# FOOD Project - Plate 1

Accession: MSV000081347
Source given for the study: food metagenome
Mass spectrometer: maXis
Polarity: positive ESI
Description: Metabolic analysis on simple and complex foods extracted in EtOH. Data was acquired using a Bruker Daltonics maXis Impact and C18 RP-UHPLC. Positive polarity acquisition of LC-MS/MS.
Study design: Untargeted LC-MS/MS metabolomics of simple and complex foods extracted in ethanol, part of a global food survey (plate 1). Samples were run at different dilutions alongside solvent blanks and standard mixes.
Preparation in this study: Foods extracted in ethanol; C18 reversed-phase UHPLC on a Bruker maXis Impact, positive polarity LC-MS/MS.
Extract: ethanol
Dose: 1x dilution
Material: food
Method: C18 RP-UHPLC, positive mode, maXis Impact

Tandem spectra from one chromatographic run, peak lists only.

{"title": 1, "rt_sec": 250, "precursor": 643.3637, "peak_list": [[70.0636, 8], [86.0942, 3], [120.0774, 8], [127.0830, 26], [155.0773, 56], [156.0805, 5], [183.1443, 75], [184.1474, 9], [211.1387, 56], [212.1415, 8], [217.1283, 7], [245.1210, 8], [245.1794, 14], [274.1477, 6], [284.1317, 20], [285.1351, 3], [302.1419, 15], [342.2300, 100], [343.2329, 21], [370.2030, 3], [371.1986, 8], [399.1923, 17], [400.1947, 4], [484.2794, 9], [489.2946, 8], [512.2727, 9], [643.3647, 18]]}

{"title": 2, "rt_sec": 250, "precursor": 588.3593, "peak_list": [[70.0636, 12], [86.0942, 20], [120.0775, 26], [183.1444, 53], [184.1477, 6], [199.1752, 10], [211.1386, 53], [212.1414, 7], [217.1280, 64], [218.1309, 9], [227.1695, 10], [231.1643, 20], [245.1221, 100], [246.1250, 18], [324.2200, 27], [325.2230, 6], [330.2087, 3], [340.1923, 4], [344.2448, 3], [358.2033, 48], [359.2061, 10], [441.2964, 21], [442.2988, 5], [443.2917, 12], [444.2932, 3], [471.2845, 24], [472.2870, 7], [588.3607, 42]]}

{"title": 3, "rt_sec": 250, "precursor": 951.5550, "peak_list": [[226.1121, 18], [227.0976, 11], [229.1481, 14], [245.1093, 14], [247.1377, 13], [340.1528, 37], [342.2294, 11], [425.2394, 14], [453.2336, 59], [454.2362, 15], [491.2365, 26], [538.3211, 17], [540.2631, 11], [549.2876, 10], [566.3148, 74], [567.3171, 22], [583.3088, 10], [635.3343, 20], [636.3297, 11], [653.3448, 37], [654.3448, 18], [679.3962, 44], [680.3986, 18], [735.3508, 22], [748.4159, 21], [749.4012, 15], [766.4258, 54], [767.4288, 21], [794.4555, 22], [795.4585, 10], [827.4095, 24], [905.4547, 25], [906.4545, 13], [907.5386, 100], [908.5399, 46], [909.5433, 15]]}

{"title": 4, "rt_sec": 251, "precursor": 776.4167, "peak_list": [[70.0647, 5], [119.0802, 3], [148.0588, 4], [169.1317, 5], [197.1267, 10], [209.0901, 3], [230.1113, 19], [245.1109, 100], [246.1138, 13], [296.1941, 16], [298.1734, 5], [331.1577, 14], [342.1778, 9], [355.1578, 7], [395.2613, 9], [397.2409, 6], [427.2657, 4], [430.2250, 4], [455.2607, 13], [456.2643, 4], [472.2867, 6], [486.2656, 5], [496.3080, 6], [527.2770, 5], [555.3231, 6], [583.3176, 36], [584.3203, 13], [608.3342, 5], [626.3444, 12], [627.3459, 4], [682.3856, 4], [707.4018, 11], [708.4003, 6], [725.4117, 23], [726.4146, 10]]}

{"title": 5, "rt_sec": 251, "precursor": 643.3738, "peak_list": [[70.0647, 12], [86.0955, 15], [120.0793, 15], [127.0850, 30], [129.1002, 15], [136.0736, 7], [155.0802, 65], [156.0820, 7], [157.0959, 19], [158.0978, 6], [183.1471, 93], [184.1496, 13], [211.1422, 69], [212.1456, 11], [217.1312, 13], [229.1520, 19], [230.1555, 10], [245.1233, 11], [245.1827, 16], [270.1784, 39], [271.1808, 26], [274.1536, 7], [284.1369, 22], [298.1738, 29], [299.1768, 25], [302.1479, 16], [342.2353, 100], [343.2387, 26], [371.2047, 7], [399.1979, 17], [411.2575, 6], [412.2598, 11], [484.2870, 11], [489.3015, 10], [512.2819, 10], [643.3755, 18]]}

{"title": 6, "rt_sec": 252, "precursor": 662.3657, "peak_list": [[70.0647, 7], [86.0955, 5], [101.0696, 4], [120.0792, 4], [148.0588, 5], [169.1317, 3], [181.0952, 3], [197.1268, 6], [199.1059, 7], [209.0902, 5], [245.1111, 100], [246.1141, 14], [296.1944, 7], [297.1855, 6], [298.1732, 19], [299.1772, 4], [342.1779, 12], [345.7107, 3], [355.1579, 6], [369.2462, 5], [395.2611, 3], [397.2405, 24], [398.2444, 5], [427.2656, 6], [455.2607, 13], [456.2636, 4], [468.3130, 4], [472.2878, 5], [496.3078, 24], [497.3116, 7], [555.3233, 4], [583.3182, 21], [584.3207, 8], [593.3596, 5]]}

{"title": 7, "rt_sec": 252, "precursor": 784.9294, "peak_list": [[70.0647, 6], [86.0957, 3], [119.0800, 4], [120.0795, 4], [148.0600, 4], [169.1317, 5], [197.1267, 10], [217.1317, 4], [227.1002, 5], [230.1114, 22], [245.1109, 100], [246.1143, 13], [296.1942, 13], [298.1736, 4], [331.1580, 16], [342.1779, 8], [355.1577, 6], [395.2623, 8], [397.2407, 6], [427.2661, 3], [455.2611, 11], [472.2870, 5], [486.2664, 4], [496.3072, 6], [527.2784, 5], [555.3249, 5], [583.3177, 31], [584.3204, 11], [608.3345, 5], [626.3449, 11], [627.3476, 4], [682.3893, 4], [707.4024, 11], [708.4014, 6], [725.4119, 26], [726.4153, 11]]}

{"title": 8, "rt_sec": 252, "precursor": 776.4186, "peak_list": [[70.0650, 9], [120.0798, 6], [169.1322, 5], [197.1271, 11], [217.1317, 9], [227.1009, 8], [230.1117, 20], [245.1116, 100], [246.1150, 12], [296.1945, 17], [298.1738, 6], [324.1774, 9], [331.1584, 14], [342.1782, 10], [355.1580, 7], [395.2615, 9], [397.2416, 6], [446.2365, 5], [455.2615, 14], [472.2881, 7], [486.2660, 5], [496.3090, 6], [527.2784, 5], [555.3246, 6], [583.3193, 37], [584.3222, 14], [608.3361, 6], [626.3467, 12], [647.3463, 28], [648.3487, 11], [690.3986, 7], [690.9006, 5], [707.4026, 12], [708.4017, 6], [725.4132, 23], [726.4161, 10]]}

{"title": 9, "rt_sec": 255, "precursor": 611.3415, "peak_list": [[70.0652, 12], [84.0437, 5], [86.0956, 9], [101.0712, 4], [120.0790, 11], [129.1017, 5], [136.0741, 6], [148.0585, 6], [158.0559, 5], [169.1317, 19], [181.0950, 4], [197.1267, 28], [198.1306, 5], [209.0900, 5], [217.1311, 6], [229.1545, 8], [243.1422, 4], [245.1116, 100], [246.1143, 12], [295.1877, 5], [296.1941, 33], [297.1955, 7], [342.1788, 20], [355.1595, 7], [358.2088, 4], [367.2656, 4], [395.2619, 14], [396.2715, 5], [427.2662, 6], [455.2621, 14], [456.2646, 5], [472.2870, 5], [492.3136, 7], [555.3255, 5], [583.3185, 19], [584.3217, 7]]}

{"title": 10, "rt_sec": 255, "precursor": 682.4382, "peak_list": [[70.0649, 3], [86.0957, 17], [169.1320, 4], [197.1267, 4], [226.0804, 5], [228.1325, 20], [229.1526, 100], [230.1556, 12], [294.1422, 4], [311.1684, 32], [312.1714, 5], [339.1634, 34], [340.1660, 5], [341.2154, 13], [342.2327, 7], [424.2520, 5], [452.2465, 8], [473.2711, 3]]}

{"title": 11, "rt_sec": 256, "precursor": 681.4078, "peak_list": [[70.0646, 18], [86.0955, 27], [155.0797, 3], [169.1315, 96], [170.1346, 11], [183.1467, 17], [185.1627, 3], [197.1261, 74], [198.1294, 10], [211.1416, 12], [226.0792, 7], [228.1316, 13], [229.1519, 100], [230.1553, 12], [294.1416, 5], [310.2087, 12], [311.1679, 35], [312.1707, 5], [339.1623, 33], [340.1650, 5], [341.2141, 7], [342.2343, 22], [343.2379, 4], [367.2285, 7], [424.2503, 5], [452.2455, 7], [510.7980, 8], [511.2990, 5], [559.3230, 7], [559.8249, 5], [615.8652, 7], [616.3660, 6], [681.4114, 34]]}

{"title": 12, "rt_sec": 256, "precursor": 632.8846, "peak_list": [[70.0647, 30], [86.0952, 64], [169.1313, 10], [171.1106, 10], [183.1469, 61], [211.1415, 44], [231.1676, 93], [232.1706, 13], [313.6888, 10], [324.2244, 14], [325.2083, 13], [327.6871, 11], [342.1990, 11], [376.2118, 28], [376.7139, 13], [390.7262, 10], [398.7412, 33], [399.2425, 20], [404.7219, 39], [405.2245, 22], [412.7375, 35], [413.2389, 16], [441.3026, 23], [447.2672, 29], [447.7681, 18], [461.2640, 100], [461.7647, 58], [462.2671, 18], [503.8079, 30], [504.3092, 21], [517.8052, 47], [518.3071, 32], [523.3281, 15], [574.3469, 16], [574.8486, 11], [580.3509, 11]]}
